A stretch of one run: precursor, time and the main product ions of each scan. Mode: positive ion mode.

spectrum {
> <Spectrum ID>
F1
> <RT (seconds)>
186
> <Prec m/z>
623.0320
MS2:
623.0317|100.0
540.0037|85.8
477.9854|29.3
558.0143|28.1
475.9894|18.0
455.9826|17.7
393.9637|16.9
415.9673|10.4
413.9707|9.6
331.9443|9.3
541.0069|8.0
351.9510|7.4
289.9304|5.4
457.9793|5.3
}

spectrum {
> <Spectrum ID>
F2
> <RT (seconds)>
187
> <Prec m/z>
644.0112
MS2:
644.0110|100.0
602.0244|19.6
622.0234|8.6
604.0178|5.4
}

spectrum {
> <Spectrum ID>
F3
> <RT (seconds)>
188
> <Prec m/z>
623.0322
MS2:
623.0324|100.0
540.0041|77.1
477.9853|27.9
558.0154|26.8
475.9898|18.6
393.9625|15.8
455.9828|15.4
413.9711|10.9
415.9666|10.0
541.0074|9.6
331.9449|8.6
351.9518|5.2
289.9311|4.5
457.9785|4.5
}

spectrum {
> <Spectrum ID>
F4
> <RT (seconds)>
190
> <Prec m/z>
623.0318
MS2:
623.0316|100.0
540.0046|91.3
477.9853|30.9
558.0147|28.4
475.9896|18.9
393.9631|18.3
455.9821|17.0
413.9701|12.4
415.9670|11.1
541.0071|10.5
331.9437|10.1
351.9509|6.7
289.9317|5.6
457.9782|5.4
}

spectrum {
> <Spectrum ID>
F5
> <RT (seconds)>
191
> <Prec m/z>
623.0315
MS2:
623.0316|100.0
540.0040|88.6
477.9855|33.6
558.0148|30.6
475.9889|19.9
393.9628|19.1
455.9828|16.8
415.9654|12.2
331.9436|11.5
413.9700|11.4
541.0073|9.3
351.9501|9.1
289.9315|7.2
457.9781|5.6
}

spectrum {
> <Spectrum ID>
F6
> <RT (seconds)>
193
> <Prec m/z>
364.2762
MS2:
145.0780|100.0
159.0956|66.7
157.0794|65.0
185.1126|47.9
119.0593|46.1
105.0435|46.0
171.0969|45.7
107.0590|44.4
147.0929|42.2
213.1472|38.2
131.0614|35.4
199.1302|32.8
133.0762|30.5
143.0621|28.1
}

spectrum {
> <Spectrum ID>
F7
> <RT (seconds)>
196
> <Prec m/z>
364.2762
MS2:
145.0780|100.0
159.0953|93.5
157.0781|54.9
185.1126|51.7
147.0934|50.8
213.1469|49.5
105.0427|46.8
133.0770|46.7
171.0959|43.5
119.0593|40.6
107.0581|35.1
201.1443|32.8
143.0627|31.5
199.1283|29.3
}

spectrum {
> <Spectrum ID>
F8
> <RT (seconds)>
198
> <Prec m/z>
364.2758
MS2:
145.0783|100.0
159.0953|91.2
157.0793|61.5
185.1129|51.1
119.0600|42.8
107.0576|41.4
147.0933|39.0
105.0417|38.9
131.0624|36.5
133.0777|33.6
171.0953|33.0
143.0622|29.9
213.1443|28.5
201.1452|26.7
}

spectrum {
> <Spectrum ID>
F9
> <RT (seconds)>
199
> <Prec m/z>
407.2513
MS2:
407.2515|100.0
145.0774|56.6
157.0793|48.5
105.0427|36.6
159.0946|35.5
151.0526|34.0
169.0809|33.0
131.0607|32.9
171.0947|32.9
147.0574|30.3
209.1149|29.2
143.0612|29.1
133.0761|27.8
199.0931|25.3
}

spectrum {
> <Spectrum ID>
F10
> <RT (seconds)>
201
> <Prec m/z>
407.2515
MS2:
407.2517|100.0
157.0788|71.0
145.0777|66.1
171.0960|56.3
143.0619|43.7
105.0424|39.6
151.0530|38.3
199.0936|38.1
119.0600|36.4
183.0972|36.1
131.0612|35.4
159.0949|35.1
135.0565|32.4
195.0986|30.4
}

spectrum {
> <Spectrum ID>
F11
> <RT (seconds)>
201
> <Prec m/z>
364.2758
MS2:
159.0950|100.0
157.0792|90.6
145.0779|83.1
185.1127|59.1
171.0961|46.7
213.1475|46.1
119.0594|44.8
187.1286|43.5
199.1289|34.6
147.0937|32.5
105.0425|31.8
269.2121|31.1
143.0624|27.4
201.1446|27.2
}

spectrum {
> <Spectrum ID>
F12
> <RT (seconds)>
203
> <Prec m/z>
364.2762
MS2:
159.0949|100.0
157.0792|87.5
145.0776|83.5
171.0954|65.5
187.1286|53.4
185.1128|44.8
213.1464|40.5
199.1292|35.0
119.0591|30.1
147.0942|25.7
95.0576|25.6
173.1125|22.3
269.2127|22.1
133.0757|21.3
}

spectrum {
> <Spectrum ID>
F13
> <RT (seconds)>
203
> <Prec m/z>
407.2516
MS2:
407.2512|100.0
157.0792|60.1
199.0944|53.3
145.0780|42.5
143.0608|40.0
151.0526|39.9
187.0930|38.7
209.1144|38.7
171.0949|35.6
159.0930|34.8
119.0590|33.6
105.0435|32.4
173.1103|30.2
131.0606|28.5
}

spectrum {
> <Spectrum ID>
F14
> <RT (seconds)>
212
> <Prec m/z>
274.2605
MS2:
274.2613|100.0
256.2496|23.4
106.0600|10.6
158.9044|6.5
88.0451|5.0
257.2509|4.8
84.9283|4.4
210.9322|3.7
154.9656|3.0
230.2326|3.0
230.9445|2.8
140.8970|2.8
192.9849|2.7
188.9002|2.7
}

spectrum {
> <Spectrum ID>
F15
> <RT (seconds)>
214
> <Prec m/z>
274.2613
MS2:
274.2610|100.0
256.2499|15.2
106.0589|11.0
88.0458|9.1
212.2207|5.8
158.9078|4.9
99.9595|4.4
257.2537|4.0
84.9295|3.7
102.0655|3.4
152.9238|2.7
160.9016|2.2
136.9510|2.2
194.9305|2.2
}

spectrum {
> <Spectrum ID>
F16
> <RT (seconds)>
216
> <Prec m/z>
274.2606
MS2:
274.2608|100.0
256.2495|29.2
106.0597|7.1
99.9593|5.8
230.2367|4.8
102.0627|4.7
88.0457|4.2
84.9273|3.9
176.9195|3.8
70.0334|3.0
117.9704|3.0
212.9295|2.9
158.9089|2.8
152.9232|2.8
}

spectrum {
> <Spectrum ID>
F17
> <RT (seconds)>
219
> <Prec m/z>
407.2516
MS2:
407.2513|100.0
145.0780|49.6
119.0599|41.0
151.0524|38.9
157.0796|38.8
143.0621|35.8
105.0432|35.3
199.0943|32.5
159.0945|29.2
165.0696|28.4
171.0952|28.1
207.1196|27.0
177.0716|24.1
131.0610|23.8
}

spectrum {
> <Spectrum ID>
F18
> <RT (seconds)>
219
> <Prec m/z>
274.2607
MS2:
274.2612|100.0
256.2508|20.3
84.9304|9.1
88.0462|7.1
99.9595|6.5
106.0577|5.3
230.2317|4.9
212.2218|3.8
188.9476|3.3
98.9568|2.8
115.9772|2.7
102.0624|2.6
117.9713|2.6
257.2541|2.4
}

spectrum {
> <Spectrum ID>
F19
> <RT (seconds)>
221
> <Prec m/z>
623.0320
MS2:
623.0318|100.0
540.0046|90.5
477.9852|33.9
558.0150|28.2
475.9893|21.2
393.9638|19.3
455.9820|17.9
415.9662|13.6
413.9701|13.1
541.0056|10.6
331.9442|8.2
351.9510|8.0
457.9771|6.1
289.9304|5.8
}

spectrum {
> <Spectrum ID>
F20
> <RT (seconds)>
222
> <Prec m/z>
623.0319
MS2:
623.0322|100.0
540.0042|86.5
477.9850|32.2
558.0146|28.8
393.9636|19.5
475.9902|18.7
455.9816|17.3
413.9694|12.7
415.9669|10.6
541.0057|10.6
331.9440|8.8
351.9506|7.6
289.9307|5.4
457.9782|5.2
}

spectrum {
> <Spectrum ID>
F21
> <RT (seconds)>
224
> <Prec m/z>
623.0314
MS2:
623.0320|100.0
540.0046|82.2
477.9848|31.4
558.0148|26.5
393.9637|19.0
475.9895|18.5
455.9829|15.1
413.9709|11.3
415.9655|10.7
331.9448|10.3
541.0053|9.8
351.9504|6.4
289.9307|5.2
333.9428|4.9
}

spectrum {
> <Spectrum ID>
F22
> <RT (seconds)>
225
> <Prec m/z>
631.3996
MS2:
631.3986|100.0
539.3334|31.7
221.1369|22.3
165.0703|14.9
203.1251|14.2
286.1808|13.1
613.3900|10.6
378.2460|10.0
171.0962|10.0
197.1133|9.9
209.1132|9.5
229.1052|9.1
109.0749|9.0
145.0778|9.0
}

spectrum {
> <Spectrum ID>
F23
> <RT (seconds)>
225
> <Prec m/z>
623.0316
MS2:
623.0313|100.0
540.0037|83.7
477.9846|31.8
558.0149|28.3
393.9633|19.2
475.9904|17.9
455.9828|16.8
413.9705|11.3
415.9661|10.1
541.0065|9.5
331.9437|8.8
351.9502|6.1
289.9305|6.0
457.9794|4.1
}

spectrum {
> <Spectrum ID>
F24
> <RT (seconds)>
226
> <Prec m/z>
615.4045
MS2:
615.4045|100.0
221.1364|31.7
286.1795|27.4
523.3406|20.2
165.0701|18.5
167.0846|15.7
203.1247|13.1
378.2465|12.8
287.1848|11.2
171.0961|9.9
197.1143|8.9
119.0597|8.5
207.1198|8.1
285.1722|7.9
}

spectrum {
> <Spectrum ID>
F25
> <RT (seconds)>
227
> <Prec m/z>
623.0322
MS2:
623.0321|100.0
540.0045|84.8
477.9860|29.0
558.0146|27.0
475.9899|18.2
393.9643|15.8
455.9830|13.7
415.9669|10.8
413.9698|10.7
331.9435|8.8
541.0083|8.0
351.9510|5.8
289.9320|4.7
457.9804|4.1
}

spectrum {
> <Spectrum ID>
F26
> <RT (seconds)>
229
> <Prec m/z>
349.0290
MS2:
145.0781|100.0
93.0413|62.8
173.0762|47.5
131.0619|28.9
97.0357|24.9
146.0829|22.4
181.0575|16.1
129.0213|14.1
171.0966|14.0
143.0613|13.6
147.0925|11.9
174.0806|11.6
91.0245|11.2
139.0517|11.1
}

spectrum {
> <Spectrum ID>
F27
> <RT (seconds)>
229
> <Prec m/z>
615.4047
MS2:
615.4034|100.0
378.2472|23.8
286.1772|21.1
523.3410|20.4
207.1169|19.4
203.1216|14.4
143.0626|13.9
169.0791|13.7
145.0788|12.1
524.3472|12.1
167.0840|12.0
272.1627|11.4
300.1980|11.3
249.1032|10.9
}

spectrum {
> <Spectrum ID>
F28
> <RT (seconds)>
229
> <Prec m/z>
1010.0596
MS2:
644.0118|100.0
645.0153|14.3
271.1169|13.6
307.0962|12.5
646.0214|3.5
309.0924|3.4
272.1181|2.7
}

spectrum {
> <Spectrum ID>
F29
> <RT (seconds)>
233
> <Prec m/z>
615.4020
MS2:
615.4039|100.0
286.1823|26.1
221.1366|21.5
167.0854|20.8
165.0688|18.6
378.2451|15.9
523.3381|15.2
234.1476|11.6
203.1253|10.3
181.1011|9.6
524.3475|9.3
121.0749|9.2
107.0589|9.2
197.1132|9.1
}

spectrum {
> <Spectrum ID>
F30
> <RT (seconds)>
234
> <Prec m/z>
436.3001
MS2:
358.2650|100.0
137.0356|75.7
316.2171|65.6
105.0417|64.5
81.0400|55.3
109.0379|50.1
127.0500|44.6
147.0944|43.2
145.0789|41.8
119.0594|39.6
131.0596|36.4
189.1079|34.7
143.0610|34.5
171.0971|30.4
}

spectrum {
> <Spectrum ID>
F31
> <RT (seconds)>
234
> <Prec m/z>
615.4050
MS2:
615.4045|100.0
286.1810|26.0
523.3405|25.2
221.1367|23.2
167.0847|16.6
203.1249|15.2
378.2455|13.8
165.0705|12.5
287.1846|11.4
524.3400|10.8
121.0758|10.5
233.1373|9.0
377.2398|8.1
285.1716|7.9
}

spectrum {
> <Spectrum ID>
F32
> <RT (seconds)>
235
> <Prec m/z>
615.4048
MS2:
615.4042|100.0
286.1803|33.0
221.1371|32.9
523.3381|30.7
165.0701|22.4
167.0855|20.7
203.1253|20.4
378.2453|18.0
285.1734|14.0
377.2395|12.0
197.1141|11.0
171.0971|10.7
163.0896|10.5
524.3430|10.5
}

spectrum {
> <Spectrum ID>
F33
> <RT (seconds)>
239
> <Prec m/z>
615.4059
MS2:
615.4040|100.0
221.1378|46.8
286.1801|24.5
165.0700|17.2
203.1248|16.4
378.2502|15.2
523.3400|14.7
121.0774|14.7
524.3398|14.6
169.0792|13.4
299.1857|11.0
185.1165|10.5
167.0857|10.2
298.1804|9.9
}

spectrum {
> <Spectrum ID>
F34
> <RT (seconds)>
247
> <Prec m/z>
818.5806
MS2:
142.0626|100.0
453.3375|88.8
566.4266|64.0
340.2498|49.6
255.1549|37.0
567.4298|31.0
196.1140|29.3
114.0652|28.4
454.3391|27.5
227.1594|19.8
341.2523|12.6
143.0663|10.4
256.1585|7.5
568.4319|6.2
}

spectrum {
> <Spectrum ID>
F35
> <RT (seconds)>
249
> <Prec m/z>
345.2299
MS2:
345.2307|100.0
93.0408|12.5
145.0786|11.5
148.9909|10.1
171.0945|9.1
189.1090|8.6
157.0785|8.3
91.0275|6.5
206.9134|6.5
109.0374|5.6
188.1050|5.5
233.9614|5.3
}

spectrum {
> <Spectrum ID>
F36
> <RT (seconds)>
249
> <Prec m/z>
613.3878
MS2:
167.0859|100.0
613.3881|66.7
313.1685|22.4
165.0688|16.3
121.0757|15.9
168.0892|13.5
203.1265|12.9
221.1367|12.1
261.1354|10.5
207.1166|10.0
151.0545|8.3
149.0739|8.3
145.0786|8.1
119.0600|7.9
}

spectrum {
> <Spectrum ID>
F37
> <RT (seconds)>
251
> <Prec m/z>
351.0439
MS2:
93.0408|100.0
129.0222|43.6
131.0188|19.7
131.0610|14.3
157.0216|12.2
91.0249|10.6
105.0428|10.0
119.0597|9.4
95.0571|8.5
172.9770|7.6
145.0799|5.7
147.0945|5.5
94.0441|5.5
173.1103|5.4
}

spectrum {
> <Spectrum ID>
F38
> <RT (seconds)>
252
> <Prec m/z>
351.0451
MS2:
93.0410|100.0
129.0217|48.9
131.0192|14.1
91.0249|11.6
173.1125|11.4
174.9734|10.5
131.0608|10.5
94.0451|10.4
157.0185|9.7
95.0579|7.1
105.0424|6.5
172.9748|6.2
161.0741|5.8
119.0595|5.5
}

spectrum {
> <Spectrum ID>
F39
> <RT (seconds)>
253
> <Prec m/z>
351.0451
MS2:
93.0410|100.0
129.0218|49.7
131.0194|16.7
91.0252|13.2
173.1124|11.7
94.0456|9.9
174.9741|9.5
157.0195|8.8
131.0599|8.7
119.0601|8.3
105.0424|7.3
145.0778|6.1
172.9747|5.4
161.0748|5.2
}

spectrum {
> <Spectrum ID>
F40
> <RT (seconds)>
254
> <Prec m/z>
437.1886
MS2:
437.1869|100.0
259.1506|14.7
260.1560|8.2
188.8949|5.1
143.0595|4.8
263.0687|4.1
319.1788|4.0
}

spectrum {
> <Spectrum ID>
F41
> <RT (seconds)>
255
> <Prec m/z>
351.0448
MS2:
93.0410|100.0
129.0212|43.9
131.0187|16.5
105.0428|9.7
145.0790|8.3
91.0251|8.1
157.0198|8.0
172.9740|7.8
95.0569|6.8
161.0738|6.8
119.0607|6.3
173.1111|6.1
131.0628|5.1
174.9736|4.9
}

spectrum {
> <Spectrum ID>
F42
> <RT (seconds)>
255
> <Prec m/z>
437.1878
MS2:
437.1889|100.0
259.1542|16.4
358.8479|3.7
271.1116|3.2
}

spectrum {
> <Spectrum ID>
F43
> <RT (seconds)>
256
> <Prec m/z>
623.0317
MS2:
623.0319|100.0
540.0035|82.7
477.9849|32.0
558.0157|25.4
393.9633|21.8
475.9893|19.0
455.9823|15.7
413.9696|11.5
415.9659|10.7
331.9431|9.9
541.0060|9.3
351.9503|7.9
289.9313|5.9
457.9799|5.3
}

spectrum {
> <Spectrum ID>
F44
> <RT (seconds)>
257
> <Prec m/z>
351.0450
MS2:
93.0410|100.0
129.0220|48.6
131.0195|17.0
157.0191|13.1
94.0452|12.7
173.1114|11.0
174.9737|9.2
91.0253|8.9
119.0595|8.4
172.9755|8.0
105.0436|7.8
161.0742|6.8
131.0604|6.6
215.1253|5.5
}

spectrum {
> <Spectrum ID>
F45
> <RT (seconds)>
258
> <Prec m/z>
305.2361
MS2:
161.1108|100.0
159.0950|67.7
147.0934|65.3
105.0422|48.4
119.0602|44.5
145.0784|39.0
187.1284|35.8
157.0791|32.9
201.1460|25.9
127.0874|23.6
185.1129|21.9
133.0771|21.9
171.0967|17.8
131.0612|17.5
}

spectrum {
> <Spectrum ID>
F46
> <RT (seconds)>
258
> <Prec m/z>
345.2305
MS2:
345.2299|100.0
93.0414|24.8
129.0215|22.6
91.0252|8.6
172.9760|5.8
157.0188|5.2
131.0591|3.5
119.0587|3.3
105.0425|3.2
95.0540|3.1
191.1274|3.1
107.0601|3.0
343.2119|2.9
145.0773|2.8
}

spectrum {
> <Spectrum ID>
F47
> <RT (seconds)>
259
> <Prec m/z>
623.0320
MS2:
623.0321|100.0
540.0039|78.5
477.9857|27.4
558.0154|24.9
393.9639|16.0
475.9908|14.8
455.9827|14.0
413.9711|11.9
415.9664|9.4
541.0049|8.2
331.9444|7.5
351.9511|5.5
289.9312|5.4
457.9778|3.9
}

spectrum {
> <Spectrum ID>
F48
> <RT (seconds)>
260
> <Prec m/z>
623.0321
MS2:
623.0320|100.0
540.0040|84.0
477.9849|31.3
558.0159|27.5
393.9637|18.1
475.9888|16.3
455.9828|16.0
413.9702|12.9
415.9675|9.6
331.9439|8.8
541.0056|8.8
351.9513|6.1
289.9309|5.4
457.9790|5.0
}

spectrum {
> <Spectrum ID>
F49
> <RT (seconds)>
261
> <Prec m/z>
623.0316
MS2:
623.0328|100.0
540.0045|85.6
477.9861|32.3
558.0158|28.0
393.9638|20.7
475.9893|19.3
455.9822|17.2
415.9659|12.1
413.9721|11.6
541.0052|10.5
331.9435|8.6
351.9505|6.4
289.9313|4.9
457.9789|4.5
}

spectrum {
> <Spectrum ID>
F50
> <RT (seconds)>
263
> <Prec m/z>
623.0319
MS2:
623.0320|100.0
540.0043|80.2
477.9857|32.8
558.0156|27.3
393.9645|20.0
475.9897|18.0
455.9834|17.7
413.9693|12.9
415.9660|11.9
331.9435|11.3
541.0073|9.6
351.9513|8.5
457.9781|5.3
373.9574|5.1
}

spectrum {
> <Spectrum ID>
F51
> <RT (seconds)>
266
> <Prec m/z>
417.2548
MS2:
417.2534|100.0
375.2076|12.3
376.2070|4.8
98.9492|2.7
271.0690|2.4
}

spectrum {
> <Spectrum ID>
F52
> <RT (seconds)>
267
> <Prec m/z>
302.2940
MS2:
302.2936|100.0
284.2829|18.3
148.9885|9.0
147.0920|7.8
159.0945|7.7
102.0632|7.2
88.0470|6.8
106.0601|6.8
105.0419|6.0
143.0625|6.0
157.0779|5.9
145.0755|5.7
285.2797|5.5
131.0600|4.9
}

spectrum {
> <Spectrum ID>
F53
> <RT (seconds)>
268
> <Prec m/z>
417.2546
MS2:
417.2545|100.0
375.2036|14.8
376.2074|4.4
192.0891|1.3
307.1403|1.2
213.0228|1.2
357.1948|1.2
373.1613|1.2
391.1666|1.1
253.0596|1.1
107.0559|1.0
188.9020|1.0
143.0605|0.8
144.0668|0.8
}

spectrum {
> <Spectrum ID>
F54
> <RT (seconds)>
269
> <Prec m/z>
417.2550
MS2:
417.2539|100.0
375.2025|17.2
376.2091|4.4
119.0609|2.9
80.9175|1.6
233.0630|1.5
291.9089|1.4
312.8682|1.3
307.1463|1.3
}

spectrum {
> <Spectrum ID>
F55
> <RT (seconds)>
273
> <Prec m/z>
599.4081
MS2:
599.4098|100.0
507.3406|71.2
221.1356|57.4
233.1371|51.9
508.3459|31.9
203.1262|30.8
165.0682|27.6
157.0802|27.2
171.0966|24.2
145.0773|22.5
144.0690|19.6
167.0840|18.3
175.0888|18.3
207.1213|18.0
}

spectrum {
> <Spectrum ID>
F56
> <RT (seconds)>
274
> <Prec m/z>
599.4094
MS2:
507.3422|100.0
599.4091|85.3
221.1375|62.3
233.1374|55.0
165.0698|43.8
203.1262|40.7
171.0953|33.6
508.3461|30.5
145.0779|29.9
183.0975|27.8
197.1136|27.7
157.0803|27.1
189.1078|22.4
163.0910|22.2
}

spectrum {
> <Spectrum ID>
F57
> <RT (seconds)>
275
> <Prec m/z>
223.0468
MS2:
208.9943|100.0
207.0146|90.7
190.9818|67.8
210.9901|15.6
84.9309|13.2
208.0168|8.1
81.0363|8.0
189.0027|7.8
176.9594|7.6
151.0016|7.3
73.0167|7.2
132.9894|6.3
98.9566|6.2
175.9589|6.0
}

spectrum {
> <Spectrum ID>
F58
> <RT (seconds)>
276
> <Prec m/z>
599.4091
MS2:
599.4073|100.0
507.3422|91.9
221.1374|78.0
233.1380|63.4
165.0700|60.1
203.1249|53.7
508.3466|42.6
145.0782|39.6
171.0962|39.0
167.0858|36.8
197.1130|31.8
121.0750|30.4
281.1766|30.2
173.1122|29.2
}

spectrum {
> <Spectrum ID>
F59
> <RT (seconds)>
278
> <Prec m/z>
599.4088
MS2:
507.3444|100.0
599.4079|86.6
221.1361|65.3
233.1386|54.4
165.0702|52.9
203.1250|49.8
171.0947|30.7
145.0790|29.7
157.0782|28.3
121.0748|27.9
159.0955|26.5
183.0960|24.3
151.0515|23.0
143.0621|21.2
}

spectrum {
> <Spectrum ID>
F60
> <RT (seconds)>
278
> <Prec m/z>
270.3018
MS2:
270.3021|100.0
186.2024|28.6
187.2062|4.9
184.1854|2.9
102.0985|1.6
185.1963|0.9
115.9771|0.9
114.0997|0.9
132.9026|0.9
84.9296|0.8
183.1017|0.7
195.1007|0.7
177.0142|0.7
91.0229|0.6
}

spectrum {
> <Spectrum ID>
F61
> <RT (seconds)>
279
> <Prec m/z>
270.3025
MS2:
270.3019|100.0
186.2022|34.6
187.2056|4.1
102.0993|3.4
184.1846|1.5
114.1002|1.1
132.9041|1.0
}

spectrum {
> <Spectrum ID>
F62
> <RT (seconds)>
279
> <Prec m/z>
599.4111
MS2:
599.4094|100.0
507.3463|85.5
165.0710|51.4
221.1352|47.5
233.1362|43.3
508.3468|40.2
121.0751|36.2
203.1240|34.5
143.0633|27.9
207.1196|27.1
183.0980|26.8
171.0955|23.1
173.1124|21.8
119.0595|20.8
}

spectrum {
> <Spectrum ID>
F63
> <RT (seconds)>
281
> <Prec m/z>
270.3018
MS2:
270.3017|100.0
186.2020|29.2
102.1003|2.1
187.2035|2.0
184.1825|1.7
176.9191|1.0
132.9026|0.7
100.0866|0.7
174.8813|0.6
}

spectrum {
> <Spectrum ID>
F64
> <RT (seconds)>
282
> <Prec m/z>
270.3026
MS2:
270.3022|100.0
186.2023|30.3
184.1864|3.4
226.2333|2.7
187.2029|2.4
102.0988|2.3
105.0422|2.0
206.9140|1.6
114.8899|1.5
130.9777|1.5
154.9171|1.4
211.0298|1.4
171.0962|1.2
199.1372|1.2
}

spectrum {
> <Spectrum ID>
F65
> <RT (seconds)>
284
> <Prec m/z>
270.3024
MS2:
270.3021|100.0
186.2021|36.6
102.1011|6.1
187.2107|4.8
119.0610|3.8
97.9636|3.1
168.9170|2.6
84.9316|2.5
160.9000|2.4
129.0477|2.1
132.9026|2.0
154.9633|2.0
226.2344|1.9
}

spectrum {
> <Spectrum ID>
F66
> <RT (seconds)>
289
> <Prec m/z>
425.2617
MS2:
109.0743|100.0
119.0599|29.2
159.0594|27.5
157.0783|19.5
143.0620|16.3
135.0560|16.1
145.0776|16.1
105.0431|13.6
227.1244|13.5
147.0584|10.1
209.1167|10.1
137.0719|9.4
173.0735|9.2
212.1009|8.0
}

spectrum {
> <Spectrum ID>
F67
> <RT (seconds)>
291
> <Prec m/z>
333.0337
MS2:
251.1049|100.0
215.1260|64.4
253.1031|32.5
252.1084|15.3
149.0736|11.2
216.1293|10.0
333.0340|9.2
173.1106|7.3
254.1053|4.4
172.1039|4.0
297.0548|3.8
157.0788|3.7
331.0342|3.3
295.0551|3.1
}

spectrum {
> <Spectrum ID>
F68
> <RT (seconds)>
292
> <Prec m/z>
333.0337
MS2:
251.1051|100.0
215.1259|77.9
253.1025|35.3
252.1086|15.5
216.1300|12.4
149.0731|11.4
333.0321|6.8
173.1117|5.4
254.1058|4.9
331.0344|4.5
157.0793|3.6
297.0552|3.5
295.0569|3.5
172.1020|3.4
}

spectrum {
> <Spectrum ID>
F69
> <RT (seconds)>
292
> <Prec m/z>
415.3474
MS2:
115.0606|100.0
116.0445|43.8
70.0332|21.5
133.0737|14.4
379.3239|12.8
158.0602|9.4
119.0599|8.9
318.8754|8.8
97.0483|8.6
380.3120|7.6
141.0407|6.9
361.3141|6.8
164.9119|6.1
157.0788|5.8
}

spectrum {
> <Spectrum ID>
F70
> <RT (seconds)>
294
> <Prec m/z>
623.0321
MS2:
623.0316|100.0
540.0040|82.9
477.9855|34.2
558.0153|27.9
393.9629|20.5
475.9906|19.6
455.9832|15.4
415.9654|12.4
413.9709|10.9
541.0063|9.6
331.9446|8.6
351.9500|7.2
353.9462|5.1
457.9799|4.4
}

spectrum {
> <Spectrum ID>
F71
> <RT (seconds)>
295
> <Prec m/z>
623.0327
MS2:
623.0320|100.0
540.0034|79.0
477.9850|32.2
558.0145|23.5
393.9642|18.0
475.9890|16.9
455.9831|13.2
415.9657|11.0
413.9691|10.6
331.9449|10.3
541.0057|8.4
457.9786|6.4
351.9515|6.1
289.9322|5.0
}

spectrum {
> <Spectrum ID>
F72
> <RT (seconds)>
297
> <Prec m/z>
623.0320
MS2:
623.0314|100.0
540.0040|83.8
477.9847|32.5
558.0143|25.3
393.9631|18.0
475.9883|17.0
455.9839|15.5
415.9666|11.9
413.9694|11.5
331.9429|9.4
541.0049|9.2
351.9510|7.6
289.9311|5.6
457.9779|4.4
}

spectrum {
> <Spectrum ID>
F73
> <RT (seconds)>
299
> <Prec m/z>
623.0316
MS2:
623.0316|100.0
540.0035|84.2
477.9851|33.5
558.0151|24.2
475.9886|17.9
393.9630|16.5
455.9821|13.1
415.9658|12.4
413.9713|12.1
331.9435|10.7
541.0050|9.3
351.9512|7.4
289.9305|5.1
457.9768|4.9
}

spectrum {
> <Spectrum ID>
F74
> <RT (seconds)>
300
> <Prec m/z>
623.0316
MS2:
623.0316|100.0
540.0038|92.6
477.9844|31.3
558.0143|30.0
393.9633|19.7
475.9890|19.6
455.9824|17.4
415.9655|13.9
413.9702|11.4
331.9429|11.1
541.0078|9.6
351.9513|9.1
457.9779|6.9
289.9315|6.2
}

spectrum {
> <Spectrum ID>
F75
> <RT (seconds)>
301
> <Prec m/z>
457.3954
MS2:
457.3950|100.0
116.0447|30.7
398.3189|30.2
158.0591|21.5
380.3050|17.4
399.3218|10.9
159.0631|4.8
112.0491|4.2
70.0332|4.2
381.3148|3.5
117.0451|3.0
400.3254|2.3
97.0350|2.3
334.3005|2.2
}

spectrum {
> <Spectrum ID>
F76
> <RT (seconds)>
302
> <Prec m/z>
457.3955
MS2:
457.3955|100.0
116.0441|40.4
398.3195|34.7
158.0604|26.7
380.3059|15.5
399.3220|9.6
70.0337|5.0
175.1254|4.9
149.0369|4.7
112.0526|4.6
117.0484|4.3
282.2711|4.0
71.0176|3.7
97.0721|3.1
}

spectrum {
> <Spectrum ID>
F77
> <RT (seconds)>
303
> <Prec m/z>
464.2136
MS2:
250.1639|100.0
237.0115|33.6
251.1675|19.7
239.0158|18.4
437.1823|9.9
194.9203|9.6
225.0267|7.5
173.1120|6.7
256.8980|6.3
302.8951|6.2
142.9927|5.5
}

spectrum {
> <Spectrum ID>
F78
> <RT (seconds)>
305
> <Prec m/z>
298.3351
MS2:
298.3337|100.0
186.2022|49.0
254.2703|13.2
143.0634|10.7
147.0157|10.3
158.9038|9.9
84.9294|9.7
157.0780|9.7
159.0958|7.8
107.0604|7.5
95.0569|7.5
194.9322|7.4
187.2046|6.9
201.1133|6.9
}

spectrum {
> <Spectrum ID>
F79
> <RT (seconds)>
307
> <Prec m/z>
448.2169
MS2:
221.0174|100.0
250.1627|60.1
223.0144|22.5
445.3080|8.5
251.1696|8.1
222.0176|6.7
419.1778|4.8
188.9015|3.8
346.8974|3.1
162.9844|3.1
351.9111|3.0
437.1879|2.8
222.9684|2.8
365.1331|2.8
}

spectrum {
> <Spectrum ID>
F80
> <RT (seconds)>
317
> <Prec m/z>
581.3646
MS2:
581.3649|100.0
402.9323|0.7
380.8894|0.6
211.0720|0.6
558.0110|0.5
203.1241|0.5
233.1155|0.5
}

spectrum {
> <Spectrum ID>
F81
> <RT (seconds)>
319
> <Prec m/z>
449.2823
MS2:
449.2806|100.0
446.3800|44.1
447.3842|11.6
195.0983|4.8
159.0551|4.8
440.8521|4.7
389.2066|4.3
}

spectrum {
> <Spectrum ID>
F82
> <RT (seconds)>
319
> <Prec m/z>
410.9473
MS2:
213.1097|100.0
317.0023|94.8
122.9371|88.9
106.0506|88.2
315.0044|87.1
185.1116|84.4
120.9399|83.8
171.0962|79.1
199.0941|78.9
145.0782|72.0
332.0240|70.4
186.9742|65.0
214.1164|61.0
184.9767|60.9
}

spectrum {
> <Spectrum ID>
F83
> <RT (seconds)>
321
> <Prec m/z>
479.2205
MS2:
433.1883|100.0
451.1990|77.0
449.1599|30.6
415.1777|30.0
434.1897|28.8
452.2036|22.7
397.1646|21.9
379.1533|18.9
472.1783|14.6
450.1677|13.6
474.2151|13.3
395.2068|13.2
453.1987|11.6
475.2121|10.4
}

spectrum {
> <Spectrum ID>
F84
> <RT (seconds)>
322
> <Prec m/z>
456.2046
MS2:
433.1874|100.0
451.1990|60.5
385.1749|32.2
379.1530|19.9
415.1754|18.7
397.1689|18.5
386.1680|15.5
453.2010|9.2
435.1884|7.7
387.1715|6.6
408.2057|6.6
449.1612|5.9
218.9616|5.8
425.7152|5.5
}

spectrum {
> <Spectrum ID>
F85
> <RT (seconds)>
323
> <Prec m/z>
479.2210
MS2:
433.1881|100.0
451.1985|93.7
449.1584|36.9
415.1754|34.2
434.1891|33.7
397.1644|31.0
411.1193|25.1
379.1514|23.3
452.2039|20.4
472.1749|17.3
474.2116|16.1
450.1645|14.8
456.2055|13.2
395.2057|12.9
}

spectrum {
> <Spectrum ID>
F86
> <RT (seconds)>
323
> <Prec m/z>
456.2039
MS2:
433.1898|100.0
451.1975|68.0
385.1699|48.3
415.1761|20.7
387.1664|18.5
386.1717|17.5
397.1638|16.4
379.1544|16.1
452.2083|12.4
407.6786|9.4
416.6960|7.1
355.0896|7.0
296.0138|6.7
434.2082|6.3
}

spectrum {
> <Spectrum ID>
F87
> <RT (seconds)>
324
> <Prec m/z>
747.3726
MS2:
385.1705|100.0
747.3697|30.2
386.1741|20.2
387.1723|7.4
403.1836|5.9
}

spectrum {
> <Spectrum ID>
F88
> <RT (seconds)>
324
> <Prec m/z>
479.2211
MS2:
433.1872|100.0
451.2002|35.1
415.1773|32.3
434.1895|27.9
449.1613|25.4
379.1565|22.5
411.1208|16.3
397.1638|16.2
431.1483|11.3
413.1383|11.1
456.2073|10.5
416.1824|10.4
395.2031|9.9
450.1629|9.5
}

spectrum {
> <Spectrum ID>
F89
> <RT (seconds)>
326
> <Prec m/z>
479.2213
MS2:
433.1889|100.0
415.1769|51.5
449.1602|46.2
451.1976|35.7
434.1928|25.4
411.1203|22.1
397.1654|21.8
379.1522|18.3
431.1509|14.0
416.1774|11.9
456.2032|11.8
452.2022|11.4
393.1083|9.5
413.1392|7.7
}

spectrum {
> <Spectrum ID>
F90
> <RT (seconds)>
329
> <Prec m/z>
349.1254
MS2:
225.1463|100.0
349.1252|93.5
347.1285|80.1
169.0795|77.4
185.1123|75.1
267.1961|59.8
183.0973|58.9
197.1151|49.2
131.0601|46.4
159.0950|40.3
211.1315|38.1
155.0637|33.1
157.0777|30.4
226.1505|27.3
}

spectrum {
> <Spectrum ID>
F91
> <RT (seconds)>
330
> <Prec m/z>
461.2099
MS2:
433.1869|100.0
415.1758|85.7
451.1983|50.7
397.1650|39.4
434.1900|29.5
379.1542|27.9
416.1810|23.6
380.1588|8.7
435.1939|7.8
417.1776|7.7
278.1985|7.4
398.1698|7.2
452.2047|6.9
207.0010|4.7
}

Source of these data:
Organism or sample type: Cyanobacteria
Instrument: maXis
Method: C18 reversed phase, ESI, maXis Q-TOF
Project: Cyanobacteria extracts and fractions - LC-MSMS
